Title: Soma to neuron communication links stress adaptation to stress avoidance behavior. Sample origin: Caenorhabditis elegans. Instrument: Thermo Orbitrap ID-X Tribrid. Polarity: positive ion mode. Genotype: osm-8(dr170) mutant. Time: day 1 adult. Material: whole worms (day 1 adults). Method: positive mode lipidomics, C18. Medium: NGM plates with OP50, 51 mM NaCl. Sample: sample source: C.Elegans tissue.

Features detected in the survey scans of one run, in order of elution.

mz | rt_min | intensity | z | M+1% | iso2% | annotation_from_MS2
284.1855 | 0.80 | 9.8e5 | - | - | - |
278.1855 | 0.80 | 9.4e5 | - | - | - |
270.2426 | 0.80 | 9.1e5 | - | - | - |
393.2496 | 0.82 | 3.1e6 | - | - | - |
547.2803 | 0.82 | 1.8e6 | - | - | - |
594.3060 | 0.82 | 1.3e6 | 1 | 39 | - |
260.2218 | 0.82 | 1.2e6 | - | - | - | C14H30NO3+
399.1549 | 0.82 | 1.1e6 | 1 | 34 | - |
362.2537 | 0.82 | 1.1e6 | - | - | - |
629.4006 | 0.82 | 1.1e6 | 1 | 44 | - |
474.2686 | 0.85 | 3.2e6 | 1 | 23 | - |
251.1852 | 0.85 | 3.0e6 | - | - | - |
273.1670 | 0.85 | 1.3e6 | 1 | 15 | - |
258.2062 | 0.85 | 1.3e6 | 1 | 13 | - |
643.4164 | 0.85 | 1.2e6 | 1 | 27 | - |
358.2587 | 0.87 | 6.0e6 | 1 | 20 | - | C19H36NO5+
460.2542 | 0.87 | 2.2e6 | 1 | 21 | - |
342.2637 | 0.90 | 1.1e7 | 1 | 22 | 5 | C19H36NO4+
353.2223 | 0.90 | 4.0e6 | 1 | 21 | - | C22H29N2O2+
320.2583 | 0.90 | 1.3e6 | - | - | - | C20H34NO2+
384.7720 | 0.93 | 6.0e6 | 2 | 46 | - |
768.5365 | 0.93 | 3.4e6 | 1 | 41 | 13 |
330.2274 | 0.93 | 3.1e6 | 1 | 17 | - | C17H32NO5+
300.1986 | 0.93 | 3.1e6 | 2 | 37 | - |
511.4103 | 0.93 | 1.1e6 | 1 | 41 | - |
599.3899 | 0.95 | 2.1e7 | 1 | 34 | 7 |
587.3114 | 0.95 | 5.2e6 | 1 | 38 | 9 |
619.2834 | 0.98 | 4.3e6 | 1 | 40 | - |
352.2329 | 1.00 | 9.4e5 | - | - | - | C16H34NO7+
255.1953 | 1.00 | 9.2e5 | 1 | 21 | - | C15H27O3+
574.2856 | 1.00 | 9.0e5 | 1 | 31 | - |
419.7744 | 1.05 | 1.1e6 | 2 | 61 | - |
838.5419 | 1.05 | 8.8e5 | 1 | 47 | - | C49H77NO8P+
430.2432 | 1.08 | 3.1e7 | 1 | 22 | - | C21H36NO8+
463.3642 | 1.08 | 2.9e6 | 1 | 23 | - |
376.2593 | 1.08 | 2.5e6 | 1 | 19 | - | C21H34N3O3+
277.1433 | 1.08 | 2.3e6 | 1 | 19 | - | C16H21O4+
421.3170 | 1.08 | 2.0e6 | 1 | 25 | - |
477.3797 | 1.08 | 1.5e6 | - | - | - |
393.2859 | 1.10 | 6.5e6 | 1 | 18 | - |
418.2197 | 1.10 | 1.9e6 | - | - | - |
545.3219 | 1.10 | 9.9e5 | - | - | - |
504.3478 | 1.10 | 8.7e5 | 2 | 55 | - |
415.1967 | 1.16 | 2.3e6 | 1 | 26 | - |
458.2536 | 1.18 | 9.7e6 | 1 | 32 | - | C26H36NO6+
260.1215 | 1.18 | 2.8e6 | 1 | 20 | - | C14H18N3S+
298.2011 | 1.18 | 2.4e6 | - | - | - | C16H28NO4+
448.2536 | 1.18 | 1.7e6 | 1 | 32 | - | C21H38NO9+
507.2811 | 1.18 | 1.6e6 | 1 | 29 | - |
432.2570 | 1.18 | 1.4e6 | 1 | 18 | - |
356.2794 | 1.18 | 9.0e5 | - | - | - |
415.2113 | 1.21 | 4.1e8 | 1 | 26 | 3 |
432.2378 | 1.21 | 2.3e8 | 1 | 26 | 4 |
846.4416 | 1.21 | 7.5e7 | 1 | 55 | 17 |
502.3162 | 1.21 | 1.8e7 | 1 | 34 | 6 |
851.3971 | 1.21 | 1.5e7 | 1 | 54 | 17 |
281.1382 | 1.21 | 1.2e7 | 1 | 18 | - | C15H21O5+
473.2644 | 1.21 | 8.2e6 | - | - | - |
295.1174 | 1.21 | 6.0e6 | 1 | 15 | - | C15H19O6+
397.2008 | 1.21 | 5.6e6 | 1 | 22 | - | C24H29O5+
516.3317 | 1.21 | 4.3e6 | 1 | 40 | 8 |
270.3154 | 1.21 | 2.6e6 | 1 | 22 | - |
413.2171 | 1.21 | 2.4e6 | 1 | 23 | - |
250.1184 | 1.21 | 1.8e6 | 1 | 22 | - |
460.2691 | 1.23 | 6.2e7 | 1 | 28 | 4 | C26H38NO6+
488.3004 | 1.23 | 3.3e6 | 1 | 32 | - |
314.3051 | 1.23 | 1.8e6 | - | - | - | C19H40NO2+
446.2536 | 1.23 | 1.4e6 | - | - | - |
387.1930 | 1.33 | 1.8e6 | 1 | 21 | - |
388.2415 | 1.46 | 9.4e5 | 1 | 23 | - |
526.3610 | 1.49 | 2.1e6 | 2 | 57 | - |
503.3246 | 1.49 | 1.1e6 | 1 | 27 | 35 |
441.7878 | 1.51 | 2.9e6 | 2 | 57 | - |
556.2751 | 1.51 | 2.8e6 | 1 | 32 | 5 |
567.3638 | 1.51 | 8.9e5 | 1 | 33 | - |
484.2541 | 1.66 | 1.5e7 | 1 | 26 | 4 |
489.2095 | 1.66 | 1.4e6 | 1 | 30 | - |
378.2122 | 1.66 | 1.1e6 | - | - | - | C17H32NO8+
554.3323 | 1.66 | 8.9e5 | 1 | 32 | - |
467.2274 | 1.66 | 8.9e5 | 1 | 27 | - |
512.2854 | 1.69 | 3.0e6 | 1 | 27 | 6 |
452.3218 | 1.69 | 2.0e6 | 1 | 22 | - |
395.2063 | 1.69 | 1.1e6 | 1 | 20 | - |
362.2174 | 1.69 | 9.5e5 | - | - | - | C17H32NO7+
433.1776 | 1.79 | 1.1e6 | 1 | 26 | 31 |
478.2355 | 1.79 | 1.0e6 | 1 | 28 | 29 |
256.2271 | 1.79 | 9.2e5 | 1 | 18 | - |
882.5683 | 1.81 | 3.1e6 | 1 | 54 | 17 |
503.3247 | 1.81 | 1.0e6 | 1 | 29 | 32 |
472.2904 | 1.81 | 8.9e5 | 1 | 23 | - |
542.3241 | 1.84 | 4.0e6 | 1 | 29 | 7 | LPC 20:5, C28H48NO7P [M+H]+
500.2773 | 1.84 | 1.2e6 | 1 | 30 | - | LPE 20:5, C25H42NO7P [M+H]+
561.3640 | 1.89 | 9.5e5 | 2 | 68 | - |
713.4219 | 1.94 | 5.2e6 | 1 | 43 | 11 |
518.3238 | 1.99 | 9.1e5 | 1 | 30 | - | LPC 18:3, C26H48NO7P [M+H]+
567.3641 | 1.99 | 8.9e5 | 1 | 38 | - |
267.1720 | 2.02 | 1.0e6 | 1 | 13 | - |
270.2428 | 2.14 | 1.4e6 | 1 | 18 | - |
301.1410 | 2.17 | 1.4e7 | 1 | 18 | 1 |
317.1149 | 2.17 | 1.1e6 | 1 | 19 | 10 |
579.2929 | 2.17 | 8.8e5 | 1 | 39 | - |
279.1591 | 2.20 | 2.3e7 | 1 | 17 | 1 |
324.2169 | 2.20 | 1.8e6 | 1 | 20 | - | C18H30NO4+
288.2897 | 2.20 | 9.4e5 | 1 | 21 | - |
494.3242 | 2.20 | 9.3e5 | 1 | 29 | - |
544.3396 | 2.22 | 1.3e6 | 1 | 34 | 6 | LPC 20:4, C28H50NO7P [M+H]+
482.3241 | 2.40 | 1.3e6 | 1 | 25 | - |
478.2926 | 2.47 | 3.1e6 | 1 | 28 | - | LPE 18:2, C23H44NO7P [M+H]+
520.3395 | 2.50 | 2.4e6 | 1 | 29 | 7 | LPC 18:2, C26H50NO7P [M+H]+
305.2686 | 2.50 | 9.7e5 | 1 | 20 | - | C17H37O4+
412.3421 | 2.65 | 9.4e5 | 1 | 23 | - | C24H46NO4+
284.2583 | 2.73 | 4.7e6 | 1 | 19 | - | NAE 15:1, C17H33NO2 [M+H]+
667.9504 | 2.73 | 1.1e6 | 2 | 92 | - |
583.3770 | 2.75 | 2.2e6 | 2 | 74 | - |
1165.7468 | 2.75 | 9.3e5 | 1 | 68 | - |
466.2926 | 2.80 | 3.0e6 | 1 | 26 | - | LPE 17:1, C22H44NO7P [M+H]+
508.3395 | 2.85 | 9.2e6 | 1 | 25 | 4 |
546.3551 | 2.85 | 1.2e6 | 1 | 31 | - | LPC 20:3, C28H52NO7P [M+H]+
574.3194 | 3.01 | 2.1e6 | 1 | 30 | 8 |
606.3763 | 3.01 | 1.6e6 | 1 | 40 | 7 |
466.2925 | 3.01 | 1.0e6 | 1 | 28 | - | LPE 17:1, C22H44NO7P [M+H]+
602.3508 | 3.03 | 2.0e6 | 1 | 40 | 9 |
667.9505 | 3.08 | 1.0e6 | 1 | 31 | - |
496.3397 | 3.11 | 1.3e6 | 1 | 28 | - | LPC 16:0, C24H50NO7P [M+H]+
583.3771 | 3.13 | 2.9e6 | 2 | 63 | - |
1165.7469 | 3.13 | 1.1e6 | 1 | 74 | 32 |
676.4182 | 3.16 | 9.2e5 | 1 | 40 | - |
480.3084 | 3.23 | 1.8e7 | 1 | 25 | 4 | LPE 18:1, C23H46NO7P [M+H]+
996.6004 | 3.23 | 2.3e6 | 1 | 52 | 16 |
339.2893 | 3.23 | 1.1e6 | 1 | 19 | - | C21H39O3+
498.8039 | 3.26 | 3.3e6 | 2 | 59 | - |
529.3993 | 3.28 | 8.9e7 | 1 | 27 | 5 |
522.3555 | 3.28 | 9.9e6 | 1 | 29 | 5 |
528.3931 | 3.28 | 5.6e6 | - | - | - |
551.3813 | 3.28 | 5.0e6 | 1 | 29 | 5 |
454.2928 | 3.28 | 2.1e6 | 1 | 23 | 4 |
1057.7911 | 3.28 | 1.7e6 | 1 | 51 | - |
632.3922 | 3.34 | 9.9e5 | 1 | 40 | - |
620.3921 | 3.41 | 3.6e6 | 1 | 37 | 8 | C31H59NO9P+
487.3523 | 3.44 | 7.7e6 | 1 | 26 | - |
480.3084 | 3.44 | 4.4e6 | - | - | - | LPE 18:1, C23H46NO7P [M+H]+
508.3032 | 3.46 | 2.4e6 | 1 | 30 | - | C24H47NO8P+
439.3030 | 3.46 | 2.0e6 | 1 | 26 | - | C23H44NaO6+
399.3104 | 3.49 | 3.6e6 | 1 | 26 | - |
850.5422 | 3.49 | 3.0e6 | 1 | 49 | 14 |
417.3210 | 3.49 | 2.1e6 | 1 | 21 | - | C23H45O6+
357.2999 | 3.49 | 1.7e6 | 1 | 25 | - | MG 18:1, C21H40O4 [M+H]+
617.3560 | 3.49 | 1.4e6 | 1 | 27 | 26 |
462.3789 | 3.49 | 1.4e6 | 1 | 24 | - |
510.3553 | 3.51 | 2.0e6 | 1 | 27 | - |
576.3319 | 3.54 | 3.1e6 | 1 | 38 | 13 |
531.2741 | 3.54 | 2.5e6 | 1 | 41 | 7 |
648.4239 | 3.54 | 1.9e6 | 1 | 38 | - |
548.3006 | 3.54 | 1.9e6 | 1 | 38 | - |
589.3272 | 3.54 | 9.5e5 | 1 | 40 | - |
650.4027 | 3.59 | 1.5e6 | 1 | 33 | - | C32H61NO10P+
312.3261 | 3.59 | 8.8e5 | - | - | - | C20H42NO+
646.4078 | 3.61 | 2.3e6 | 1 | 40 | - |
468.3084 | 3.64 | 2.0e6 | - | - | - | LPE 17:0, C22H46NO7P [M+H]+
447.3104 | 3.64 | 9.2e5 | - | - | - |
690.4340 | 3.67 | 2.2e6 | 1 | 44 | - |
440.3734 | 3.67 | 2.0e6 | 1 | 32 | - | CAR 19:1, C26H49NO4 [M+H]+
809.5396 | 3.67 | 1.3e6 | 2 | 120 | - |
540.0289 | 3.67 | 1.1e6 | 3 | 98 | - |
483.6467 | 3.67 | 1.1e6 | 3 | 91 | - |
662.4392 | 3.72 | 3.0e6 | 1 | 35 | 8 |
654.3318 | 3.74 | 3.6e7 | 1 | 37 | 7 |
637.3052 | 3.74 | 6.7e6 | 1 | 38 | 7 |
682.3633 | 3.74 | 5.9e6 | 1 | 40 | 10 |
476.3582 | 3.74 | 4.0e6 | 1 | 29 | - | C25H50NO7+
441.3210 | 3.74 | 3.9e6 | 1 | 21 | - |
724.4102 | 3.74 | 3.9e6 | 1 | 42 | 12 |
680.3474 | 3.74 | 2.9e6 | 1 | 43 | - |
504.3895 | 3.74 | 2.6e6 | 1 | 25 | - |
481.3135 | 3.74 | 2.0e6 | 1 | 28 | - | C25H46NaO7+
738.4259 | 3.74 | 2.0e6 | 1 | 48 | - |
659.2874 | 3.74 | 1.8e6 | 1 | 29 | - |
459.3317 | 3.74 | 1.8e6 | 1 | 28 | - |
381.2999 | 3.74 | 1.8e6 | 1 | 18 | - | C23H41O4+
1290.6304 | 3.74 | 1.4e6 | - | - | - |
695.3583 | 3.74 | 1.3e6 | 1 | 29 | - |
622.4088 | 3.74 | 1.2e6 | 1 | 39 | - | C31H61NO9P [M]+
251.2369 | 3.74 | 9.0e5 | 1 | 19 | - | C17H31O+
494.3242 | 3.77 | 2.8e6 | 1 | 28 | - |
536.3711 | 3.79 | 1.4e7 | 1 | 30 | - | LPC 19:1, C27H54NO7P [M+H]+
724.9663 | 3.79 | 3.3e6 | 2 | 107 | - |
430.3890 | 3.79 | 2.8e6 | 1 | 29 | - | C25H52NO4+
303.2319 | 3.79 | 1.5e6 | 1 | 24 | - | C20H31O2+
1448.9256 | 3.79 | 1.2e6 | 1 | 77 | 37 |
315.2530 | 3.79 | 9.2e5 | - | - | - | Dibutyl sebacate, C18H34O4 [M+H]+
640.3931 | 3.82 | 3.9e6 | 2 | 76 | - |
1279.7790 | 3.82 | 1.5e6 | 1 | 80 | 32 |
338.3418 | 3.82 | 1.1e6 | 1 | 25 | - | C22H44NO+
634.4079 | 3.84 | 5.7e6 | 1 | 38 | 6 |
688.4548 | 3.84 | 1.0e6 | 1 | 44 | - |
660.4235 | 4.00 | 1.9e6 | 1 | 42 | - |
524.3711 | 4.00 | 1.4e6 | 1 | 29 | - | LPC 18:0, C26H54NO7P [M+H]+
676.4182 | 4.00 | 8.9e5 | 1 | 33 | - |
326.3417 | 4.05 | 1.2e7 | 1 | 23 | - | C21H44NO+
518.3687 | 4.10 | 1.1e7 | 1 | 27 | 5 | C27H52NO8+
